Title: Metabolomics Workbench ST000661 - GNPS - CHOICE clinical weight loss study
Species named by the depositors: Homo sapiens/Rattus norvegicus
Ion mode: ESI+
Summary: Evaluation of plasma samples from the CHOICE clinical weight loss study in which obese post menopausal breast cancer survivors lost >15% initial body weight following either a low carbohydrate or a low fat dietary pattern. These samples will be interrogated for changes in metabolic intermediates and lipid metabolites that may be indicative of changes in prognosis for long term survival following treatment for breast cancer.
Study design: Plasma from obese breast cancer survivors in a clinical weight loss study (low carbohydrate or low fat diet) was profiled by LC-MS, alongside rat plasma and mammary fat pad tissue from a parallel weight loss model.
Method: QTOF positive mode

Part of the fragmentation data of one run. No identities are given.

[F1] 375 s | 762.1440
184.073 | 999,
185.076 | 374,
186.078 | 307,
125.000 | 70,
187.085 | 54,
86.098 | 51,
127.003 | 32

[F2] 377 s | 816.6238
758.570 | 999,
816.619 | 225,
184.074 | 165

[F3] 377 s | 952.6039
758.570 | 999,
952.602 | 183,
184.073 | 133

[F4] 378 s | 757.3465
184.073 | 999

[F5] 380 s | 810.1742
184.074 | 999,
185.077 | 155,
125.001 | 53,
616.179 | 53

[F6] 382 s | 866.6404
808.588 | 999,
184.074 | 149,
866.640 | 108

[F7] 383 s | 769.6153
580.538 | 999,
579.537 | 141,
752.550 | 86,
184.073 | 53

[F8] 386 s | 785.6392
184.074 | 999,
185.076 | 300,
783.099 | 117,
125.000 | 47

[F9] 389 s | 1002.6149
808.586 | 999,
1002.616 | 189,
184.073 | 107

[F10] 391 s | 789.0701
789.069 | 999,
184.073 | 550,
603.529 | 78,
710.490 | 72,
766.578 | 66,
729.490 | 64,
478.320 | 62,
625.502 | 57,
552.352 | 56,
125.000 | 36,
605.496 | 33,
146.982 | 32,
526.348 | 31,
766.549 | 28

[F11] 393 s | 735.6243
184.074 | 999,
185.077 | 233,
733.239 | 63,
125.000 | 33

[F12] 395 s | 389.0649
195.037 | 999,
116.969 | 328,
371.054 | 156,
134.979 | 44,
389.064 | 39

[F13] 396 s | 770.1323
184.073 | 999,
768.587 | 219,
185.075 | 140,
125.000 | 60,
767.178 | 40,
767.153 | 34,
482.354 | 31

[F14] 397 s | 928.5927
734.571 | 999,
928.594 | 278,
184.073 | 147

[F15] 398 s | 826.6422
768.587 | 999,
184.073 | 286,
185.077 | 47,
577.521 | 33

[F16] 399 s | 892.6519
834.600 | 999,
892.650 | 156,
184.073 | 112

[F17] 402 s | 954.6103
760.585 | 999,
954.618 | 207,
184.074 | 137

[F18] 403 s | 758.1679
184.074 | 999,
739.596 | 38,
125.002 | 31

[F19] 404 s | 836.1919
184.074 | 999,
185.077 | 149,
125.001 | 59,
832.958 | 39

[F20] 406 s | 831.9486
810.599 | 999,
184.073 | 509,
125.000 | 136,
811.599 | 115,
524.370 | 110,
506.360 | 100,
526.331 | 75,
627.533 | 60,
184.853 | 56,
166.063 | 48,
341.302 | 36,
185.073 | 30

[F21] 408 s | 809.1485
184.073 | 999,
603.545 | 33

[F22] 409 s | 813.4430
184.074 | 999,
185.077 | 364,
186.078 | 220,
811.034 | 53,
125.001 | 35

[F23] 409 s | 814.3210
184.073 | 999,
185.077 | 391,
186.078 | 280,
125.000 | 46,
811.635 | 43,
187.082 | 32

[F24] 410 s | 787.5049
184.073 | 999,
185.076 | 252,
785.109 | 86,
125.000 | 52

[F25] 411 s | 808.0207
184.074 | 999,
787.608 | 632,
786.602 | 524,
185.077 | 228,
125.000 | 134,
788.613 | 122,
787.646 | 32

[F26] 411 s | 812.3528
184.073 | 999,
185.076 | 179,
125.000 | 54

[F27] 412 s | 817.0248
184.072 | 999,
633.541 | 312,
185.076 | 226,
186.077 | 148,
757.543 | 146,
506.363 | 80,
125.009 | 49,
473.290 | 38

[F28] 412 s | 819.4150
810.602 | 999,
184.073 | 168,
811.602 | 31

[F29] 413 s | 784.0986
184.073 | 999,
185.077 | 82,
125.000 | 53,
184.097 | 31

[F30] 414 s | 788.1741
184.074 | 999,
185.077 | 171,
125.000 | 53,
785.111 | 35

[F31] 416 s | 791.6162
791.615 | 999,
606.555 | 242,
611.581 | 106,
184.074 | 103,
629.600 | 96,
650.521 | 92,
748.496 | 87,
185.077 | 70,
186.078 | 69,
187.083 | 54,
628.592 | 34,
605.545 | 34,
593.575 | 33,
773.649 | 32

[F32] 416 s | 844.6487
786.601 | 999,
844.640 | 301,
184.074 | 178

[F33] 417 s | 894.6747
836.615 | 999,
894.668 | 171,
184.074 | 139

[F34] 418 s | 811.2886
184.073 | 999,
617.182 | 239,
616.175 | 71,
185.076 | 70,
124.998 | 39

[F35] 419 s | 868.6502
810.602 | 999,
868.655 | 177,
184.073 | 132

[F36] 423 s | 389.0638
195.036 | 999,
116.969 | 338,
371.056 | 157,
134.979 | 53,
389.066 | 45

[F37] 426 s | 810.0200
184.074 | 999,
762.602 | 291,
510.356 | 87,
125.001 | 78,
616.180 | 49,
579.537 | 48,
750.500 | 44

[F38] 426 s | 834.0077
184.076 | 999,
812.616 | 375,
650.533 | 148,
813.614 | 70,
125.003 | 60,
506.384 | 41,
812.655 | 35,
185.081 | 33

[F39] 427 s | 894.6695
836.619 | 999,
184.074 | 127,
894.675 | 110

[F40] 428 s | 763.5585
184.073 | 999,
185.076 | 311,
761.182 | 101,
125.000 | 49

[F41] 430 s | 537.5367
537.536 | 999,
265.272 | 350,
266.276 | 277,
264.269 | 106,
282.276 | 97,
519.534 | 79,
267.278 | 75,
254.277 | 67,
253.271 | 61,
281.296 | 47,
283.285 | 39,
264.289 | 37,
284.299 | 32,
310.328 | 27

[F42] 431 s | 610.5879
610.585 | 999,
59.064 | 405,
369.353 | 158,
534.521 | 102,
575.500 | 41,
574.562 | 23,
552.524 | 23,
313.276 | 13

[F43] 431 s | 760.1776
184.073 | 999,
86.095 | 41

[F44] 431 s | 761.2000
184.074 | 999,
580.552 | 110,
185.078 | 101,
86.100 | 42,
124.999 | 38

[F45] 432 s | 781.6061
781.597 | 999,
640.567 | 150,
722.540 | 107,
598.551 | 50,
779.118 | 49,
184.075 | 47,
612.543 | 43,
579.546 | 32,
639.577 | 30,
392.317 | 26,
390.311 | 16,
492.364 | 13,
772.621 | 12,
392.284 | 12

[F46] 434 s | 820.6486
762.601 | 999,
184.073 | 620,
760.509 | 67,
679.561 | 57

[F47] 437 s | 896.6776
838.635 | 999,
184.073 | 150,
599.499 | 84,
811.604 | 75

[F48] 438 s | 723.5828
582.545 | 999,
580.538 | 290,
581.544 | 207

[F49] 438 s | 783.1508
294.320 | 999,
184.077 | 938,
361.282 | 830,
429.233 | 603,
395.074 | 579,
392.311 | 577,
569.251 | 521,
392.289 | 432,
361.267 | 415,
641.573 | 369,
589.093 | 177,
294.341 | 125,
203.171 | 104

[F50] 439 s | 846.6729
788.617 | 999,
184.073 | 175

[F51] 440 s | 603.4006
603.535 | 999,
603.308 | 643,
603.487 | 96,
603.386 | 38,
603.460 | 32

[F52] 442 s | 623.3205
623.326 | 999,
605.312 | 249,
271.203 | 162,
606.330 | 116,
567.272 | 109,
511.207 | 75,
429.020 | 57,
279.107 | 46,
259.073 | 45,
371.053 | 43,
159.079 | 42,
305.033 | 39,
541.325 | 39,
450.969 | 35

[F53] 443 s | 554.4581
369.351 | 999,
554.459 | 166,
537.438 | 128,
147.118 | 58,
287.269 | 45,
369.392 | 43,
243.210 | 34,
161.135 | 34

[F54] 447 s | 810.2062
616.178 | 999,
810.208 | 967,
184.073 | 37

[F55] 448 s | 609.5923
609.595 | 999,
591.586 | 154,
310.308 | 146,
353.351 | 128,
371.367 | 116,
282.281 | 112,
343.328 | 88,
415.204 | 76,
59.064 | 66,
325.322 | 58,
431.348 | 53,
59.077 | 29,
354.338 | 23,
181.172 | 20

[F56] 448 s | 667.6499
337.275 | 999,
667.642 | 973,
313.254 | 528,
649.519 | 507,
609.594 | 319,
575.481 | 318,
387.284 | 209,
311.238 | 146,
215.180 | 146,
295.250 | 120,
271.241 | 115,
311.254 | 105,
591.596 | 97,
293.220 | 85

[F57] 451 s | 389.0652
195.036 | 999,
116.968 | 323,
371.054 | 191,
389.063 | 58,
134.979 | 48

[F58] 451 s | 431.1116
237.082 | 999,
195.036 | 640,
116.968 | 220,
431.112 | 81,
134.977 | 57,
237.117 | 45,
152.990 | 37

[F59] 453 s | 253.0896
195.036 | 999,
116.969 | 780,
59.064 | 455,
253.089 | 86,
134.979 | 68,
114.954 | 31

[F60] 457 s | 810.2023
616.176 | 999,
810.206 | 957,
750.574 | 81,
626.586 | 42,
557.166 | 30

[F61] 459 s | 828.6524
828.641 | 999,
666.640 | 322,
648.627 | 127,
184.072 | 117,
769.511 | 35,
282.279 | 20,
630.627 | 19,
769.554 | 16,
264.271 | 13,
198.086 | 11,
645.524 | 10

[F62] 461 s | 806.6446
806.641 | 999,
184.074 | 170,
665.583 | 135,
389.308 | 61,
586.596 | 57,
420.328 | 49,
748.647 | 46,
766.563 | 45,
804.033 | 43,
421.326 | 42,
777.115 | 41,
604.601 | 40,
385.271 | 37,
748.618 | 32

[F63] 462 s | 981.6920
787.669 | 999,
981.700 | 294,
184.074 | 121

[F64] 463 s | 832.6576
832.659 | 999,
773.514 | 169,
649.517 | 136,
630.619 | 56,
803.125 | 44,
184.075 | 43,
670.633 | 40,
774.647 | 32,
612.604 | 29,
829.959 | 29,
792.559 | 28,
517.852 | 18,
830.032 | 12,
830.001 | 11

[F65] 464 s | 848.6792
790.635 | 999,
184.073 | 194,
575.505 | 32

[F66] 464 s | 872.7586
872.762 | 999,
814.691 | 436,
575.503 | 149,
813.578 | 114,
184.073 | 110,
599.504 | 91,
855.746 | 47,
689.580 | 42,
573.489 | 37,
813.677 | 31,
869.966 | 28,
601.529 | 27,
86.099 | 25,
869.880 | 22

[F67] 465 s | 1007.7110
813.686 | 999,
1007.719 | 293,
184.073 | 116

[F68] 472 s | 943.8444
943.845 | 999,
264.271 | 77,
883.656 | 65,
59.064 | 62,
619.633 | 57,
601.611 | 51,
940.737 | 30,
861.682 | 29,
601.622 | 16,
883.605 | 15,
603.638 | 12,
601.600 | 12

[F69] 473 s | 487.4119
427.011 | 999,
487.413 | 924,
427.356 | 633,
165.091 | 458,
203.106 | 278,
324.905 | 210,
232.982 | 178,
445.371 | 157,
177.090 | 143,
445.029 | 139,
429.374 | 88,
146.874 | 82,
179.070 | 79,
151.074 | 70

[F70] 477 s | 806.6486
806.651 | 999,
184.074 | 111,
387.290 | 67,
665.584 | 45,
420.325 | 39,
747.626 | 31,
185.077 | 19,
186.078 | 14,
510.300 | 13,
623.496 | 11,
446.331 | 11,
804.065 | 8,
804.128 | 8,
509.461 | 6

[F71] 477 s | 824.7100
765.599 | 999,
641.605 | 478,
764.592 | 98,
640.601 | 86,
184.074 | 46,
822.061 | 45,
551.504 | 40

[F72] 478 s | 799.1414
411.049 | 999,
217.019 | 910,
617.510 | 696,
605.074 | 203,
605.053 | 185,
617.552 | 93,
605.105 | 92,
525.467 | 86,
339.280 | 69,
393.048 | 37

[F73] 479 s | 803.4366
184.074 | 999,
185.077 | 266,
186.077 | 78,
784.676 | 38,
785.679 | 35

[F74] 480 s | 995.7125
801.684 | 999,
995.712 | 293,
184.074 | 104

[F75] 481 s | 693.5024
693.500 | 999,
633.476 | 754,
321.210 | 494,
377.241 | 244,
295.195 | 132,
691.316 | 39,
573.465 | 36,
369.231 | 29,
633.195 | 28

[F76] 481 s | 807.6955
807.692 | 999,
748.620 | 198,
624.623 | 80,
388.296 | 57,
387.292 | 48,
184.073 | 31,
420.326 | 30,
666.591 | 25,
421.328 | 25,
748.563 | 17,
805.033 | 11,
594.617 | 10,
613.465 | 7

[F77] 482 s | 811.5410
617.511 | 999,
184.073 | 641,
217.018 | 409,
811.541 | 369,
793.676 | 302,
617.182 | 213,
631.625 | 108,
185.076 | 83,
616.181 | 59,
262.254 | 37,
809.023 | 36,
670.617 | 35,
613.616 | 33

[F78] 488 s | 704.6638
369.354 | 999,
184.073 | 982,
59.064 | 811,
650.659 | 550,
668.599 | 418,
335.226 | 395,
59.074 | 207

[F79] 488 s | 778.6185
778.611 | 999,
743.621 | 273,
654.615 | 271,
473.327 | 120,
184.073 | 78,
589.523 | 42,
479.339 | 38,
221.045 | 35,
185.075 | 26,
146.983 | 26,
369.364 | 25,
184.093 | 23,
551.499 | 20,
221.061 | 13

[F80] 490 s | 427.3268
427.328 | 999,
418.322 | 396,
162.948 | 255,
264.268 | 95,
222.023 | 54,
184.072 | 49,
185.112 | 40,
295.200 | 31,
315.250 | 26,
118.918 | 18,
86.101 | 17

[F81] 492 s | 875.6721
875.681 | 999,
817.707 | 685,
837.682 | 678,
778.610 | 540,
654.618 | 482,
845.667 | 346,
602.523 | 145,
578.522 | 141,
184.074 | 125,
576.508 | 124,
816.699 | 84,
575.504 | 84,
577.528 | 83,
816.137 | 82

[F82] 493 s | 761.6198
761.609 | 999,
620.606 | 298,
184.070 | 125,
620.628 | 18,
59.064 | 14

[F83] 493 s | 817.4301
184.074 | 999,
185.077 | 211,
186.080 | 57,
125.001 | 51,
799.692 | 39,
815.693 | 31

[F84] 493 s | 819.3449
184.076 | 999,
185.078 | 510,
186.077 | 389,
816.720 | 388,
815.716 | 277,
125.010 | 65,
817.512 | 55,
86.099 | 36

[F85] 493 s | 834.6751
834.677 | 999,
805.139 | 65,
632.636 | 47,
614.626 | 38,
184.073 | 35,
794.577 | 14,
832.018 | 12,
518.863 | 12,
693.620 | 8,
392.388 | 6,
775.514 | 6

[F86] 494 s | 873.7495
815.701 | 999,
184.074 | 214,
576.508 | 67,
600.509 | 46,
575.509 | 39

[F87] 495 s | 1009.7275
815.700 | 999,
1009.731 | 243,
184.073 | 122

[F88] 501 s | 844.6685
844.679 | 999,
184.073 | 138,
682.671 | 111,
664.660 | 55,
547.472 | 52,
786.604 | 23,
599.516 | 16,
827.711 | 12,
659.598 | 10,
616.180 | 9,
837.674 | 8,
841.969 | 8,
599.497 | 8,
792.638 | 6

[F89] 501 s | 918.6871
918.694 | 999,
184.073 | 59,
836.694 | 20,
833.598 | 14,
804.655 | 12,
859.635 | 12,
900.716 | 11,
619.536 | 10,
852.707 | 8,
835.684 | 8,
735.620 | 7,
575.504 | 7,
858.611 | 6,
59.064 | 6

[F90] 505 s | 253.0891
195.036 | 999,
116.969 | 714,
59.064 | 416,
253.089 | 88,
134.979 | 59

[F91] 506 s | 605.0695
217.018 | 999,
411.046 | 994,
264.269 | 339,
605.062 | 149,
587.056 | 94,
586.597 | 75,
308.937 | 44,
282.279 | 37,
252.268 | 34
